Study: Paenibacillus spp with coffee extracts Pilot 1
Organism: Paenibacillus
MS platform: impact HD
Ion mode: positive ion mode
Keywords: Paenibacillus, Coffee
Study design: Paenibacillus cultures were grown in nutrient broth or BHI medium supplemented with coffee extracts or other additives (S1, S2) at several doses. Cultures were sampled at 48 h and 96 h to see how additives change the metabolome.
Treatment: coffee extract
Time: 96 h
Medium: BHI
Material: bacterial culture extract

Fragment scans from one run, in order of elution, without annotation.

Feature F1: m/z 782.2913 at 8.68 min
mass/charge = 782.290, 612.411, 435.280, 670.453, 554.369, 699.480, 454.956, 728.497, 438.278, 254.963, 104.956, 641.936, 116.107, 409.257
INTENSITY = 100.0, 8.9, 8.0, 7.8, 7.7, 6.7, 6.7, 6.6, 6.5, 5.9, 5.8, 5.8, 5.7, 5.4

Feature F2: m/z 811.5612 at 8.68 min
mass/charge = 811.561, 808.056, 807.808, 797.050, 808.311, 796.799, 797.302, 796.550, 808.565, 797.552, 808.815, 554.367, 512.668, 807.562
INTENSITY = 100.0, 43.5, 42.5, 38.1, 37.4, 32.5, 26.5, 23.0, 20.7, 12.2, 10.0, 7.4, 6.0, 5.7

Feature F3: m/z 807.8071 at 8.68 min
mass/charge = 807.806, 804.551, 796.548, 805.153, 796.805, 254.962, 583.397, 438.279, 584.395, 532.012, 371.230, 409.257, 612.912, 670.451
INTENSITY = 100.0, 12.8, 12.2, 11.6, 8.9, 8.7, 8.2, 7.9, 7.8, 7.6, 7.5, 7.3, 7.3, 7.2

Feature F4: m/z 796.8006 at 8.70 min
mass/charge = 796.800, 782.288, 782.545, 493.324, 782.786, 554.366, 409.256, 782.039, 793.549, 435.281, 793.148, 454.959, 783.040, 532.019
INTENSITY = 100.0, 7.7, 4.6, 4.3, 4.1, 3.6, 3.6, 3.1, 3.0, 2.9, 2.8, 2.8, 2.8, 2.7

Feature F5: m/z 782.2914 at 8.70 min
mass/charge = 782.289, 116.108, 525.349, 513.002, 186.970, 551.319, 409.251, 186.100, 377.229, 467.298, 698.474, 473.978, 496.321, 415.933
INTENSITY = 100.0, 10.3, 9.4, 7.1, 6.7, 5.8, 5.5, 5.3, 5.1, 5.0, 4.8, 4.8, 4.8, 4.7

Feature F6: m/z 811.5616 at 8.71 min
mass/charge = 811.563, 808.309, 807.807, 808.057, 797.052, 796.801, 808.560, 797.305, 796.547, 797.546, 808.810, 728.500, 380.234, 768.024
INTENSITY = 100.0, 46.0, 42.6, 42.5, 33.2, 31.6, 21.6, 21.6, 20.1, 9.6, 8.1, 6.9, 6.7, 6.0

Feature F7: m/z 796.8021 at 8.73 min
mass/charge = 796.801, 782.292, 782.542, 793.553, 782.041, 782.794, 454.962, 467.300, 438.276, 435.279, 670.454, 473.976, 728.492, 525.352
INTENSITY = 100.0, 6.3, 5.4, 5.2, 4.7, 3.7, 3.5, 2.8, 2.8, 2.7, 2.7, 2.6, 2.5, 2.5

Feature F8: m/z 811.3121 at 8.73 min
mass/charge = 811.312, 808.057, 807.807, 796.804, 808.305, 797.051, 807.558, 797.303, 796.550, 808.557, 808.811, 797.554, 435.274, 513.014
INTENSITY = 100.0, 67.4, 61.8, 52.7, 52.3, 48.8, 42.9, 30.8, 30.6, 21.5, 12.6, 9.5, 8.4, 7.1

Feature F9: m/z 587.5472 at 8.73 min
mass/charge = 587.547, 585.530, 519.258, 520.259, 104.956, 172.951, 186.970, 176.983, 584.513, 105.958, 259.116, 437.183
INTENSITY = 100.0, 29.0, 16.9, 11.4, 4.0, 3.1, 3.0, 2.4, 2.4, 2.3, 2.2, 2.1

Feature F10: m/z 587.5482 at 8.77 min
mass/charge = 587.547, 519.256, 585.533, 186.973, 547.890, 104.958, 520.267, 123.008, 196.976, 519.474, 585.447, 64.935
INTENSITY = 100.0, 15.7, 15.6, 3.9, 3.8, 2.9, 2.8, 2.1, 2.0, 1.7, 1.7, 1.6

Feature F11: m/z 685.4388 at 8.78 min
mass/charge = 685.439
INTENSITY = 100.0

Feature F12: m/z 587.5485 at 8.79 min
mass/charge = 587.548, 585.532, 519.258, 520.260, 104.954, 565.909, 175.010, 176.041, 176.985, 300.896
INTENSITY = 100.0, 19.8, 15.7, 4.0, 3.1, 2.6, 2.4, 2.2, 2.0, 2.0
